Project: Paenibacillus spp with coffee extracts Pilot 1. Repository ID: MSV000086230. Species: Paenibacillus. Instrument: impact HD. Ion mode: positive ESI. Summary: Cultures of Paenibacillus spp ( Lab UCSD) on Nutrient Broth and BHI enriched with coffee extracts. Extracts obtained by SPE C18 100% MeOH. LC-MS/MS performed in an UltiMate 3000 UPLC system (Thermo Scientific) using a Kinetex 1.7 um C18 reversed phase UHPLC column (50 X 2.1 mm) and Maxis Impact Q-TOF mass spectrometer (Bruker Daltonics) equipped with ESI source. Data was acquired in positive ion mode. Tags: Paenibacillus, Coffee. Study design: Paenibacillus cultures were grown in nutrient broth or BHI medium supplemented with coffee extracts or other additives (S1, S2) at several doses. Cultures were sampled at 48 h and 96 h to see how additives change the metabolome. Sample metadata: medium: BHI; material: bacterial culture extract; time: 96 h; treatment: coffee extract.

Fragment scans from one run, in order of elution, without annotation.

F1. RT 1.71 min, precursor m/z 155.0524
# M/Z  Relative
155.0539  67
150.9408  47
132.9270  62
124.9764  42
94.9707  54
84.9998  44
82.0238  103
78.9793  999
72.8935  162
70.0205  115
63.9523  241

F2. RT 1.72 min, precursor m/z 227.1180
# M/Z  Relative
227.1180  959
199.1200  440
170.0408  754
154.0944  134
153.1083  186
143.0507  138
136.0800  611
125.0367  124
114.0551  408
114.0197  507
86.0560  316
86.0194  999
72.0002  97
68.0048  211

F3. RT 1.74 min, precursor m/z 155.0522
# M/Z  Relative
155.0515  82
132.9240  67
115.9684  40
94.9699  126
82.0247  50
78.9792  999
72.8939  102
70.0206  41
63.9525  294

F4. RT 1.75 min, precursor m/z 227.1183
# M/Z  Relative
227.1175  999
199.1205  323
170.0411  596
154.0934  121
153.1088  234
143.0512  164
136.0801  493
125.0368  149
114.0560  434
114.0195  528
86.0559  198
86.0197  993
72.0002  171
68.0050  260

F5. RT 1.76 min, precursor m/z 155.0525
# M/Z  Relative
155.0533  65
90.9085  55
78.9789  999
72.8932  136
70.0204  63
63.9525  338

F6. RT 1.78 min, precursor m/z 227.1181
# M/Z  Relative
227.1178  999
199.1200  297
170.0413  482
154.0919  89
153.1095  134
143.0498  108
136.0802  464
125.0375  118
114.0559  397
114.0195  425
86.0558  159
86.0194  924
72.0006  221
68.0050  233

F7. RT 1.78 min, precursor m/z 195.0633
# M/Z  Relative
195.0632  284
139.0377  96
138.0345  999
123.0089  136
110.0351  278
109.0034  57
83.0189  65

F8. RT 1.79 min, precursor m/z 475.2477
# M/Z  Relative
319.1052  87
301.0901  48
294.1087  45
273.1099  94
267.1142  362
251.0642  164
250.1038  114
249.1021  999
227.1181  206
210.9493  48
199.0457  61
192.9358  61
136.9417  40

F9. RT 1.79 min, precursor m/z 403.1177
# M/Z  Relative
361.1180  189
343.1045  96
319.1035  132
283.0806  85
227.1171  137
212.9864  198
195.0648  138
194.9754  639
176.9631  400
159.0646  159
134.9639  207
129.0699  257
116.9506  408
98.9371  999

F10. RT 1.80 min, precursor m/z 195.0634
# M/Z  Relative
195.0632  255
139.0374  94
138.0345  999
123.0087  183
110.0351  290
109.0033  53
83.0190  97

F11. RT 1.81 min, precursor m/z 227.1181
# M/Z  Relative
227.1180  999
199.1206  339
170.0413  477
154.0938  120
153.1095  178
143.0504  146
136.0801  518
125.0370  94
114.0557  445
114.0195  408
86.0557  147
86.0196  901
72.0012  148
68.0049  175

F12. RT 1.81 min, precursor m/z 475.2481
# M/Z  Relative
319.1028  98
273.1136  137
267.1155  308
264.1104  77
251.9553  89
251.0629  211
250.1042  150
249.1024  999
229.1323  52
227.1178  226
210.9479  72
195.0655  82
192.9377  62
120.0493  48

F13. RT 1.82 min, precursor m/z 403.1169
# M/Z  Relative
361.1179  264
319.1045  138
212.9883  162
204.0161  108
195.0639  239
194.9749  325
183.0173  139
176.9623  330
174.0112  120
159.0631  208
134.9637  325
129.0707  270
116.9510  367
98.9370  999

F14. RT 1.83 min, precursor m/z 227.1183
# M/Z  Relative
227.1176  999
199.1196  375
170.0408  530
154.0937  147
153.1091  179
143.0503  110
136.0802  539
125.0371  146
114.0559  460
114.0195  508
86.0558  168
86.0192  982
72.0005  128
68.0048  205

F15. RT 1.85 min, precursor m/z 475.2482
# M/Z  Relative
319.1020  99
301.0963  81
294.1082  64
278.0815  76
273.1030  78
267.1138  456
251.0632  221
250.1058  214
249.1026  999
227.1171  185
210.9481  83
195.0638  188
183.0179  119
98.9372  104

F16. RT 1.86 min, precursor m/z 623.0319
# M/Z  Relative
623.0318  999
558.0141  307
541.0054  92
540.0037  936
477.9850  395
475.9889  233
455.9815  197
415.9642  140
413.9680  136
393.9624  244
351.9490  84
331.9413  133
289.9267  70
269.9196  56

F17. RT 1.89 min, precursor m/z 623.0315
# M/Z  Relative
623.0319  977
558.0148  333
541.0038  99
540.0035  999
477.9846  377
475.9880  230
457.9778  61
455.9819  215
415.9650  127
413.9686  152
393.9622  231
351.9493  83
331.9407  130
289.9284  76

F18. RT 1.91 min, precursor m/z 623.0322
# M/Z  Relative
623.0319  972
558.0146  334
541.0066  113
540.0035  999
477.9842  421
475.9883  257
457.9764  69
455.9814  222
415.9644  163
413.9689  156
393.9616  262
351.9495  107
331.9422  157
289.9276  84

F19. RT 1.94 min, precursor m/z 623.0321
# M/Z  Relative
623.0314  956
558.0139  334
541.0059  113
540.0036  999
477.9844  395
475.9888  229
457.9784  78
455.9813  219
415.9646  157
413.9682  156
393.9618  247
351.9481  110
331.9413  134
289.9286  84

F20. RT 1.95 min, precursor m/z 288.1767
# M/Z  Relative
227.1186  123
211.1213  277
195.0612  60
183.1223  50
175.0811  128
145.9758  57
143.0863  42
129.0687  296
124.9775  69
118.0509  220
115.9699  76
86.0555  999
72.0368  125
69.0250  62

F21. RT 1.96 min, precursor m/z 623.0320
# M/Z  Relative
623.0314  986
558.0137  303
541.0054  122
540.0034  999
477.9841  365
475.9878  219
457.9775  63
455.9819  207
415.9651  135
413.9687  139
393.9619  233
351.9492  81
331.9418  116
289.9280  80

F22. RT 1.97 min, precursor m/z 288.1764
# M/Z  Relative
227.1182  83
211.1219  154
175.0804  186
170.9301  50
143.0874  61
129.0692  307
118.0515  164
86.0556  999
72.0379  107
70.0209  47
69.0259  64

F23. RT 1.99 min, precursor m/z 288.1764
# M/Z  Relative
211.1217  154
175.0805  175
170.9303  46
143.0866  45
129.0697  373
118.0512  261
87.0596  70
86.0561  999
72.0369  111
69.0250  99

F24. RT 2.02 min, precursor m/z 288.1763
# M/Z  Relative
211.1212  222
195.0646  49
183.1225  43
175.0811  160
143.0876  41
130.0327  117
129.0694  300
118.0514  195
87.0593  42
86.0559  999
72.0374  94
69.0263  75

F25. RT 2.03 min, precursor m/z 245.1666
# M/Z  Relative
186.9035  62
185.9686  160
181.0699  91
169.0674  62
167.9583  87
154.0441  198
138.9863  59
125.0383  93
120.0460  257
98.9372  71
86.0558  999
78.9776  69
70.0204  56
69.0247  59

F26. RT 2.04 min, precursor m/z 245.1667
# M/Z  Relative
200.9933  86
185.9685  113
182.9813  49
181.0725  71
169.0685  64
167.9536  67
154.0436  147
125.0381  40
120.0462  148
86.0560  999
69.0256  80

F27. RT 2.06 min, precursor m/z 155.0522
# M/Z  Relative
155.0524  111
90.9090  48
82.0237  49
78.9793  999
72.8939  103
63.9522  258

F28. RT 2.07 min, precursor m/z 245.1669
# M/Z  Relative
200.9924  47
186.9022  62
185.9676  140
182.9794  48
181.0711  100
169.0729  51
167.9550  45
154.0444  166
120.0455  191
98.0215  61
86.0557  999
70.0209  68
69.0243  78

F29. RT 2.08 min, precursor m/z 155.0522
# M/Z  Relative
155.0527  101
150.9386  42
132.9243  58
127.0541  87
103.9758  41
94.9704  87
82.0242  92
78.9792  999
72.8937  124
70.0213  116
63.9522  296

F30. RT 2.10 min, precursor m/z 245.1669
# M/Z  Relative
200.9924  103
185.9703  80
182.9800  129
181.0700  122
169.0714  118
156.9994  96
154.0438  299
153.8647  70
140.9824  79
125.0371  112
120.0460  184
86.0556  999
70.0202  84
69.0259  128
